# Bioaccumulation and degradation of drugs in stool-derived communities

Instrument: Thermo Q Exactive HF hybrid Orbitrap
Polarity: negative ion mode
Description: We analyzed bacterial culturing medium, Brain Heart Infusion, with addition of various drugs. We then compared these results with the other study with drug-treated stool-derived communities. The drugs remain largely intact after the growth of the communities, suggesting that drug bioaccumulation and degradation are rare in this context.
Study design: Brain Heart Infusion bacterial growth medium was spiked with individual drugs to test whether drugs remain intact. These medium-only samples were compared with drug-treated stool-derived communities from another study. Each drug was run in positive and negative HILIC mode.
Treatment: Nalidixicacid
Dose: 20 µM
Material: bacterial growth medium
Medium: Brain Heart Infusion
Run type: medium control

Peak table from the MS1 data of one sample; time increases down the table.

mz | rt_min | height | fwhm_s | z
211.001 | 2.81 | 2.1e5 | 2 | -
315.081 | 2.82 | 7.6e5 | 2 | -
195.992 | 2.82 | 7.4e5 | 2 | -
183.970 | 2.82 | 7.2e5 | 2 | -
293.099 | 2.82 | 6.9e5 | 2 | -
297.086 | 2.82 | 6.8e5 | 2 | -
129.019 | 2.82 | 6.6e5 | 4 | -
201.981 | 2.82 | 6.5e5 | 2 | -
629.309 | 2.82 | 5.8e5 | 2 | -
383.114 | 2.82 | 5.4e5 | 2 | -
399.054 | 2.82 | 4.6e5 | 2 | -
191.035 | 2.82 | 4.5e5 | 8 | -
419.131 | 2.82 | 3.8e5 | 2 | -
345.050 | 2.82 | 3.4e5 | 3 | -
261.073 | 2.82 | 2.9e5 | 3 | -
245.971 | 2.82 | 1.4e6 | 2 | -
138.984 | 2.82 | 1.3e6 | 2 | -
220.082 | 2.82 | 1.3e6 | 2 | -
147.042 | 2.82 | 1.2e6 | 2 | -
191.009 | 2.82 | 1.1e6 | 11 | -
417.163 | 2.82 | 9.0e5 | 3 | -
374.169 | 2.82 | 7.2e5 | 2 | -
145.551 | 2.82 | 7.0e5 | 2 | -
146.542 | 2.82 | 6.9e5 | 2 | -
279.018 | 2.82 | 6.8e5 | 2 | -
258.110 | 2.82 | 5.1e5 | 2 | -
253.014 | 2.82 | 5.0e5 | 2 | -
676.307 | 2.82 | 4.4e5 | 2 | -
502.216 | 2.82 | 4.2e5 | 3 | -
443.080 | 2.82 | 4.1e5 | 2 | -
365.157 | 2.82 | 4.0e5 | 4 | -
75.008 | 2.82 | 3.3e5 | 3 | -
94.994 | 2.82 | 2.9e5 | 3 | -
393.994 | 2.82 | 2.9e5 | 2 | -
267.072 | 2.82 | 2.5e5 | 4 | -
303.963 | 2.82 | 2.4e5 | 2 | -
391.184 | 2.82 | 2.0e5 | 2 | -
260.039 | 2.82 | 2.0e5 | 2 | -
333.093 | 2.82 | 1.5e5 | 3 | -
239.077 | 2.83 | 1.6e6 | 2 | -
174.088 | 2.83 | 1.2e6 | 2 | -
280.104 | 2.83 | 1.2e6 | 4 | -
193.035 | 2.83 | 7.2e5 | 5 | -
345.142 | 2.83 | 6.0e5 | 4 | -
602.196 | 2.83 | 5.0e5 | 2 | -
289.068 | 2.83 | 3.8e5 | 2 | -
191.763 | 2.83 | 3.8e5 | 4 | -
190.280 | 2.83 | 3.2e5 | 4 | -
459.138 | 2.83 | 2.8e5 | 3 | -
382.174 | 2.83 | 2.4e5 | 5 | -
409.147 | 2.83 | 2.4e5 | 2 | -
205.976 | 2.83 | 2.3e5 | 1 | -
199.072 | 2.83 | 2.1e5 | 2 | -
318.131 | 2.84 | 1.5e6 | 3 | -
393.152 | 2.84 | 9.8e5 | 4 | -
191.011 | 2.84 | 9.7e5 | 3 | -
456.210 | 2.84 | 8.2e5 | 3 | -
202.083 | 2.84 | 8.2e5 | 2 | -
343.210 | 2.84 | 8.2e5 | 2 | -
329.220 | 2.84 | 3.8e5 | 5 | -
337.126 | 2.84 | 3.3e5 | 2 | -
357.226 | 2.84 | 2.5e5 | 5 | -
416.179 | 2.84 | 2.5e5 | 3 | -
96.008 | 2.84 | 1.4e5 | 5 | -
308.099 | 2.85 | 5.6e5 | 3 | -
274.105 | 2.85 | 4.7e5 | 3 | -
324.168 | 2.85 | 4.2e5 | 2 | -
190.035 | 2.85 | 2.7e5 | 2 | -
343.235 | 2.85 | 2.4e5 | 3 | -
711.405 | 2.85 | 2.2e5 | 3 | -
128.037 | 2.85 | 1.6e5 | 3 | -
523.325 | 2.85 | 1.2e6 | 3 | 1
171.006 | 2.85 | 7.8e5 | 2 | -
276.120 | 2.85 | 6.5e5 | 3 | -
293.049 | 2.85 | 5.8e5 | 2 | -
235.076 | 2.85 | 4.6e5 | 2 | -
215.033 | 2.85 | 2.8e5 | 2 | -
415.183 | 2.85 | 2.3e5 | 4 | -
313.152 | 2.85 | 2.0e5 | 2 | -
561.216 | 2.85 | 2.0e5 | 3 | -
101.933 | 2.85 | 1.6e5 | 3 | -
150.970 | 2.85 | 1.6e5 | 2 | -
210.991 | 2.86 | 1.2e6 | 2 | -
315.204 | 2.86 | 1.0e6 | 3 | -
346.056 | 2.86 | 7.2e5 | 3 | -
415.231 | 2.86 | 4.7e5 | 3 | -
559.199 | 2.86 | 4.6e5 | 2 | -
513.123 | 2.86 | 4.3e5 | 2 | -
701.274 | 2.86 | 4.3e5 | 2 | -
385.173 | 2.86 | 4.2e5 | 2 | -
537.168 | 2.86 | 3.3e5 | 2 | -
504.232 | 2.86 | 2.4e5 | 3 | -
500.284 | 2.86 | 1.8e5 | 2 | -
341.109 | 2.87 | 1.3e6 | 3 | -
431.104 | 2.87 | 1.3e6 | 2 | 1
545.184 | 2.87 | 1.3e6 | 2 | 1
589.210 | 2.87 | 1.2e6 | 2 | -
377.086 | 2.87 | 1.1e6 | 2 | -
729.232 | 2.87 | 9.1e5 | 2 | -
547.227 | 2.87 | 8.3e5 | 3 | 2
722.302 | 2.87 | 7.0e5 | 2 | 1
228.064 | 2.87 | 6.7e5 | 3 | -
459.045 | 2.87 | 6.0e5 | 2 | -
379.082 | 2.87 | 3.5e5 | 2 | -
601.211 | 2.87 | 3.4e5 | 2 | -
401.168 | 2.87 | 3.0e5 | 3 | -
311.038 | 2.87 | 2.7e5 | 2 | -
122.072 | 2.87 | 2.7e5 | 2 | -
600.299 | 2.87 | 2.4e5 | 2 | -
168.042 | 2.87 | 2.1e5 | 2 | -
166.062 | 2.87 | 2.1e5 | 2 | -
533.136 | 2.87 | 1.9e5 | 2 | -
592.210 | 2.87 | 1.8e5 | 2 | -
412.257 | 2.87 | 1.6e5 | 3 | -
248.041 | 2.87 | 1.4e5 | 2 | -
253.056 | 2.87 | 1.3e5 | 3 | -
558.216 | 2.87 | 1.3e6 | 2 | -
354.178 | 2.87 | 7.9e5 | 3 | 1
250.093 | 2.87 | 4.7e5 | 5 | -
598.285 | 2.87 | 4.5e5 | 2 | 1
414.200 | 2.87 | 4.5e5 | 2 | -
419.179 | 2.87 | 4.3e5 | 3 | -
373.192 | 2.87 | 3.6e5 | 3 | -
167.997 | 2.87 | 3.2e5 | 2 | -
373.221 | 2.87 | 2.2e5 | 2 | -
557.258 | 2.87 | 2.1e5 | 2 | -
358.174 | 2.87 | 2.1e5 | 3 | -
396.189 | 2.87 | 2.0e5 | 3 | -
416.252 | 2.87 | 1.8e5 | 3 | -
395.131 | 2.87 | 1.8e5 | 2 | -
487.216 | 2.87 | 1.8e5 | 4 | -
375.152 | 2.87 | 1.7e5 | 2 | -
229.083 | 2.87 | 1.5e5 | 2 | -
521.173 | 2.87 | 1.4e5 | 2 | -
116.920 | 2.87 | 1.4e5 | 3 | -
433.194 | 2.88 | 8.8e5 | 2 | -
323.029 | 2.88 | 8.2e5 | 2 | -
304.115 | 2.88 | 6.8e5 | 2 | -
460.205 | 2.88 | 4.2e5 | 6 | -
276.139 | 2.88 | 3.4e5 | 2 | -
543.690 | 2.88 | 3.1e5 | 4 | 2
587.269 | 2.88 | 3.0e5 | 3 | -
348.142 | 2.88 | 1.6e5 | 3 | -
414.247 | 2.88 | 1.5e5 | 2 | -
272.173 | 2.89 | 1.6e6 | 3 | 1
473.091 | 2.89 | 5.1e5 | 2 | -
178.072 | 2.89 | 4.7e5 | 2 | -
544.226 | 2.89 | 3.7e5 | 3 | -
329.147 | 2.89 | 3.1e5 | 3 | -
206.067 | 2.89 | 2.9e5 | 3 | -
343.163 | 2.89 | 2.5e5 | 2 | -
547.289 | 2.89 | 2.0e5 | 2 | -
420.236 | 2.89 | 1.6e5 | 2 | -
400.231 | 2.89 | 1.5e5 | 4 | -
134.034 | 2.89 | 7.5e5 | 2 | -
253.131 | 2.89 | 6.8e5 | 2 | -
246.110 | 2.89 | 6.5e5 | 2 | -
303.060 | 2.89 | 4.3e5 | 3 | -
405.071 | 2.89 | 4.0e5 | 2 | -
677.339 | 2.89 | 3.9e5 | 2 | -
133.027 | 2.89 | 2.8e5 | 2 | -
166.965 | 2.89 | 2.3e5 | 5 | -
218.067 | 2.89 | 1.7e5 | 3 | -
115.003 | 2.90 | 9.7e5 | 2 | -
114.019 | 2.90 | 5.5e5 | 2 | -
373.065 | 2.90 | 4.6e5 | 2 | -
185.056 | 2.90 | 3.9e5 | 3 | -
178.884 | 2.90 | 3.7e5 | 2 | -
371.157 | 2.90 | 3.6e5 | 2 | -
336.168 | 2.90 | 2.1e5 | 2 | -
543.243 | 2.90 | 1.7e5 | 3 | -
198.991 | 2.90 | 1.6e5 | 2 | -
161.056 | 2.91 | 7.7e5 | 5 | -
415.124 | 2.91 | 3.7e5 | 2 | -
581.271 | 2.91 | 3.4e5 | 2 | -
257.114 | 2.91 | 3.2e5 | 2 | -
370.150 | 2.91 | 2.7e5 | 2 | -
236.023 | 2.91 | 2.5e5 | 2 | -
97.238 | 2.91 | 2.4e5 | 2 | -
204.015 | 2.91 | 2.3e5 | 2 | -
355.103 | 2.91 | 2.2e5 | 2 | -
329.195 | 2.91 | 2.0e5 | 3 | -
310.152 | 2.91 | 1.9e5 | 2 | -
279.018 | 2.91 | 1.9e5 | 2 | -
259.034 | 2.91 | 1.3e5 | 2 | -
322.045 | 2.91 | 1.3e6 | 2 | -
483.294 | 2.91 | 1.1e6 | 2 | 1
202.083 | 2.91 | 8.5e5 | 2 | -
342.144 | 2.91 | 6.7e5 | 2 | -
158.925 | 2.91 | 5.9e5 | 2 | -
294.927 | 2.91 | 5.8e5 | 2 | -
420.022 | 2.91 | 5.7e5 | 2 | -
308.162 | 2.91 | 5.6e5 | 2 | -
164.956 | 2.91 | 5.2e5 | 2 | -
401.108 | 2.91 | 5.1e5 | 2 | -
257.126 | 2.91 | 5.0e5 | 4 | -
559.237 | 2.91 | 4.3e5 | 2 | -
178.940 | 2.91 | 4.1e5 | 2 | -
197.895 | 2.91 | 3.8e5 | 2 | -
264.147 | 2.91 | 3.7e5 | 2 | -
